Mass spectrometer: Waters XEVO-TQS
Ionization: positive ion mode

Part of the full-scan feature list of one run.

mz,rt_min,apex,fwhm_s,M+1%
149.208,1.35,4.5e6,17,-
97.172,1.35,4.4e6,16,-
301.156,1.35,4.2e6,7,-
161.689,1.37,8.2e6,18,-
148.568,1.37,8.1e6,6,-
148.696,1.37,7.9e6,26,-
149.144,1.37,7.6e6,10,-
148.504,1.37,6.6e6,45,-
148.440,1.37,6.2e6,5,-
74.258,1.37,5.6e6,23,-
148.760,1.37,5.4e6,19,-
164.249,1.37,5.2e6,26,-
96.596,1.37,5.1e6,12,-
300.452,1.37,4.9e6,10,-
111.381,1.37,4.3e6,6,-
161.433,1.37,4.2e6,15,-
147.864,1.37,4.1e6,15,-
161.497,1.39,6.1e6,47,-
156.953,1.39,4.9e6,12,-
301.028,1.39,4.8e6,14,-
60.945,1.39,4.7e6,8,-
162.201,1.39,4.5e6,16,-
300.644,1.39,4.5e6,10,-
84.883,1.39,4.3e6,10,-
300.900,1.39,4.3e6,15,-
128.278,1.40,5.6e6,48,-
97.556,1.44,4.7e6,36,-
177.050,1.44,4.4e6,31,-
160.537,1.45,5.6e6,37,-
314.021,1.45,4.9e6,5,-
159.065,1.47,5.4e6,33,-
181.979,1.49,5.1e6,11,-
129.942,1.49,4.5e6,26,-
181.915,1.49,4.5e6,24,-
179.098,1.49,4.3e6,8,-
180.314,1.49,4.3e6,20,-
191.323,1.52,8.0e6,8,-
193.307,1.52,5.5e6,11,-
117.973,1.52,4.8e6,19,-
191.387,1.54,2.4e7,12,-
191.003,1.54,5.6e6,13,-
173.018,1.54,5.5e6,27,-
121.302,1.54,5.2e6,10,-
117.781,1.54,4.8e6,59,-
193.884,1.54,4.7e6,15,-
173.274,1.54,4.7e6,14,-
190.747,1.54,4.6e6,4,-
193.820,1.54,4.4e6,5,-
194.012,1.54,4.4e6,15,-
142.871,1.54,4.3e6,18,-
182.939,1.54,4.3e6,9,-
191.195,1.54,4.2e6,4,-
453.104,1.55,8.5e6,10,-
453.168,1.55,7.9e6,8,-
452.912,1.55,7.8e6,10,-
452.976,1.55,7.2e6,7,-
452.784,1.55,6.7e6,9,-
173.210,1.55,6.7e6,16,-
452.848,1.55,6.4e6,5,-
172.698,1.55,6.4e6,22,-
172.762,1.55,6.2e6,15,-
194.140,1.55,5.6e6,11,-
193.948,1.55,5.3e6,11,-
452.720,1.55,5.2e6,7,-
226.526,1.55,4.8e6,18,-
193.755,1.55,4.4e6,9,-
194.076,1.55,4.3e6,13,-
453.488,1.55,4.3e6,5,-
182.107,1.55,4.3e6,10,-
180.570,1.57,1.2e7,27,-
453.424,1.57,6.3e6,10,-
97.684,1.57,6.2e6,18,-
123.606,1.57,5.5e6,10,-
173.082,1.57,5.1e6,13,-
129.814,1.57,4.6e6,11,-
180.762,1.59,1.5e7,77,-
180.698,1.59,1.3e7,20,-
181.146,1.59,1.3e7,25,-
156.889,1.59,5.1e6,20,-
130.006,1.59,5.0e6,22,-
156.761,1.59,4.6e6,43,-
129.110,1.59,4.6e6,10,-
130.134,1.59,4.4e6,9,-
183.195,1.59,4.3e6,14,-
157.145,1.59,4.2e6,4,-
128.854,1.59,4.1e6,12,-
181.018,1.60,1.6e7,23,-
180.634,1.60,1.2e7,30,-
181.211,1.60,1.1e7,72,-
199.068,1.60,5.1e6,55,-
156.569,1.60,4.6e6,12,-
124.118,1.60,4.5e6,12,-
180.890,1.62,1.4e7,80,-
180.442,1.62,1.0e7,76,-
127.958,1.62,7.8e6,72,-
199.452,1.62,5.2e6,289,-
165.337,1.62,4.3e6,10,-
156.697,1.62,4.2e6,18,-
227.358,1.62,4.1e6,6,-
300.964,1.65,4.6e6,16,-
